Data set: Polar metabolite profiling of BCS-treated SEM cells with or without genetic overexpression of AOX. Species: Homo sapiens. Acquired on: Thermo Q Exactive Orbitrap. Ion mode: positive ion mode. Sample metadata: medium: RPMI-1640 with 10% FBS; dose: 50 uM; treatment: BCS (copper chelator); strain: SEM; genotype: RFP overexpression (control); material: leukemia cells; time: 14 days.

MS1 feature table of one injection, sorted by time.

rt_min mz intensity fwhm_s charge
7.37 74.072 5.9e4 7 -
7.37 363.170 5.9e4 29 -
7.37 304.247 5.2e4 127 -
7.37 107.070 5.1e4 21 -
7.37 185.164 5.1e4 56 -
7.37 310.174 5.0e4 12 -
7.37 388.252 4.8e4 27 -
7.37 168.065 4.7e4 15 -
7.37 383.215 4.6e4 9 -
7.37 305.267 4.2e4 24 -
7.37 235.153 4.2e4 9 -
7.37 308.278 4.0e4 22 -
7.37 213.093 3.8e4 21 -
7.40 152.047 5.1e5 195 -
7.40 230.185 3.9e5 15 1
7.40 116.064 2.3e5 13 -
7.40 122.080 2.0e5 15 -
7.40 139.123 1.9e5 54 -
7.40 481.112 1.8e5 15 -
7.40 321.127 1.7e5 9 -
7.40 116.078 1.7e5 13 -
7.40 157.169 1.5e5 65 -
7.40 354.200 1.2e5 19 -
7.40 308.132 1.1e5 24 -
7.40 100.075 8.7e4 144 -
7.40 183.101 8.0e4 39 -
7.40 261.242 7.2e4 21 -
7.40 196.126 6.3e4 132 -
7.40 391.126 5.9e4 60 -
7.40 237.147 5.2e4 13 -
7.40 214.099 5.0e4 12 -
7.40 333.170 5.0e4 9 -
7.40 431.381 4.8e4 48 -
7.40 394.350 4.7e4 12 -
7.40 252.049 4.5e4 51 -
7.40 120.044 4.2e4 13 -
7.42 294.053 3.0e5 200 -
7.42 136.021 2.2e5 247 -
7.42 146.117 1.6e5 12 -
7.42 121.087 1.6e5 13 -
7.42 122.088 1.2e5 15 -
7.42 213.159 1.1e5 168 -
7.42 222.112 8.4e4 120 -
7.42 178.159 7.7e4 82 -
7.42 537.165 7.3e4 22 -
7.42 212.100 5.9e4 10 -
7.42 270.115 5.7e4 21 -
7.42 403.303 5.2e4 30 -
7.42 154.072 4.7e4 39 -
7.42 221.017 4.7e4 9 -
7.42 327.020 4.5e4 6 -
7.42 328.010 4.5e4 33 -
7.42 128.107 4.4e4 38 -
7.42 175.148 4.3e4 35 -
7.42 240.152 4.2e4 53 -
7.42 171.101 4.0e4 23 -
7.42 468.386 3.8e4 12 -
7.42 174.148 3.7e4 15 -
7.42 178.107 3.7e4 13 -
7.45 115.039 1.4e5 21 -
7.45 331.000 1.0e5 219 -
7.45 323.107 9.6e4 18 -
7.45 164.143 7.1e4 48 -
7.45 611.178 5.3e4 48 -
7.45 499.065 5.0e4 12 -
7.45 141.091 5.0e4 44 -
7.45 109.101 3.7e4 42 -
7.45 252.008 3.6e4 9 -
7.47 241.154 4.4e5 18 1
7.47 203.138 2.2e5 12 -
7.47 136.112 1.5e5 69 -
7.47 319.062 8.4e4 26 -
7.47 440.941 6.1e4 15 -
7.47 152.128 6.0e4 168 -
7.47 156.138 5.7e4 16 -
7.47 165.113 5.7e4 62 -
7.47 101.070 5.3e4 26 -
7.47 133.086 5.3e4 121 -
7.47 272.185 5.0e4 47 -
7.47 328.108 4.9e4 36 -
7.47 161.107 4.6e4 10 -
7.47 352.032 4.2e4 7 -
7.47 177.148 4.1e4 48 -
7.47 227.127 4.0e4 19 -
7.50 122.096 4.4e5 274 -
7.50 172.152 1.3e5 743 -
7.50 307.112 1.0e5 21 -
7.50 79.021 5.6e4 138 -
7.50 198.185 5.2e4 24 -
7.50 197.044 5.1e4 12 -
7.50 400.252 5.1e4 36 -
7.50 301.051 4.4e4 9 -
7.50 326.252 4.0e4 29 -
7.52 285.057 3.7e5 20 1
7.52 440.102 1.7e5 21 -
7.52 456.161 7.4e4 8 -
7.52 230.174 4.3e4 54 -
7.52 281.139 3.5e4 39 -
7.55 202.180 1.1e5 204 -
7.55 301.030 6.9e4 17 -
7.55 198.076 6.2e4 18 -
7.55 265.079 6.0e4 22 -
7.55 279.070 5.0e4 17 -
7.55 453.171 4.8e4 8 -
7.55 137.096 4.4e4 51 -
7.55 168.138 4.0e4 12 -
7.55 253.154 3.7e4 11 -
7.55 134.117 3.7e4 41 -
7.57 147.044 4.4e5 12 -
7.57 119.049 4.3e5 12 -
7.57 444.148 3.9e5 12 1
7.57 189.123 2.3e5 14 -
7.57 192.101 1.4e5 11 -
7.57 118.065 1.1e5 12 -
7.57 155.070 1.0e5 20 -
7.57 236.997 7.6e4 54 -
7.57 129.064 7.3e4 12 -
7.57 233.134 6.2e4 11 -
7.57 145.086 5.8e4 9 -
7.57 174.076 4.9e4 11 -
7.57 121.064 4.0e4 8 -
7.57 95.049 3.9e4 6 -
7.57 343.293 3.9e4 21 -
7.57 77.038 3.6e4 11 -
7.60 173.081 4.9e5 12 -
7.60 144.096 3.3e5 12 -
7.60 389.117 2.2e5 11 -
7.60 129.091 1.4e5 12 -
7.60 123.040 1.2e5 45 -
7.60 182.089 1.0e5 11 -
7.60 208.102 9.0e4 15 -
7.60 160.096 8.9e4 38 -
7.60 183.078 7.8e4 18 -
7.60 182.087 7.7e4 9 -
7.60 98.077 7.5e4 12 -
7.60 114.072 6.8e4 12 -
7.60 190.101 5.7e4 11 -
7.60 208.169 4.8e4 47 -
7.60 366.137 4.6e4 15 -
7.60 207.159 4.1e4 53 -
7.60 186.112 3.7e4 36 -
7.62 399.143 3.8e5 14 -
7.62 191.111 1.0e5 12 -
7.62 383.149 9.9e4 12 -
7.62 91.054 9.6e4 14 -
7.62 137.059 5.3e4 20 -
7.62 333.167 5.2e4 9 -
7.62 373.121 5.0e4 8 -
7.62 189.086 4.5e4 14 -
7.65 256.092 2.0e5 15 -
7.65 410.008 1.2e5 12 -
7.65 164.066 9.3e4 47 -
7.65 415.007 8.6e4 11 -
7.65 430.238 4.9e4 11 -
7.65 143.081 4.5e4 24 -
7.65 200.058 4.2e4 9 -
7.65 219.097 4.2e4 12 -
7.65 295.056 3.8e4 32 -
7.65 125.107 3.5e4 15 -
7.67 786.156 1.9e5 11 1
7.67 130.122 1.4e5 24 -
7.67 146.081 1.2e5 14 -
7.67 575.126 8.9e4 9 -
7.67 139.119 5.1e4 39 -
7.67 179.063 4.2e4 38 -
7.67 354.335 3.4e4 38 -
7.70 128.070 4.4e5 14 -
7.70 229.154 1.3e5 15 -
7.70 170.081 7.3e4 18 -
7.70 201.050 5.5e4 14 -
7.70 315.121 3.5e4 36 -
7.70 95.060 3.4e4 36 -
7.72 177.159 1.6e5 41 -
7.72 257.026 1.2e5 17 -
7.72 354.983 3.6e4 17 -
7.75 188.091 7.8e4 27 -
7.75 156.138 3.8e4 27 -
7.78 139.018 4.9e4 47 -
7.80 359.011 5.2e4 35 -
7.83 247.057 4.0e4 6 -
7.85 252.107 1.3e5 51 -
7.85 224.058 6.2e4 14 -
7.85 236.013 4.7e4 27 -
7.85 155.114 4.5e4 14 -
7.85 143.154 3.9e4 38 -
7.85 97.991 3.5e4 29 -
7.88 254.123 5.5e4 9 -
7.88 230.113 3.8e4 8 -
7.88 102.091 3.5e4 26 -
7.90 170.128 2.7e5 27 -
7.90 274.103 1.1e5 11 -
7.90 261.120 5.7e4 30 -
7.90 174.076 4.5e4 6 -
7.90 163.109 3.5e4 9 -
7.93 597.969 5.7e4 11 -
7.93 275.087 3.9e4 17 -
7.93 161.092 3.8e4 15 -
7.95 277.088 4.1e5 14 1
7.95 160.133 3.2e5 18 1
7.95 144.102 1.5e5 15 -
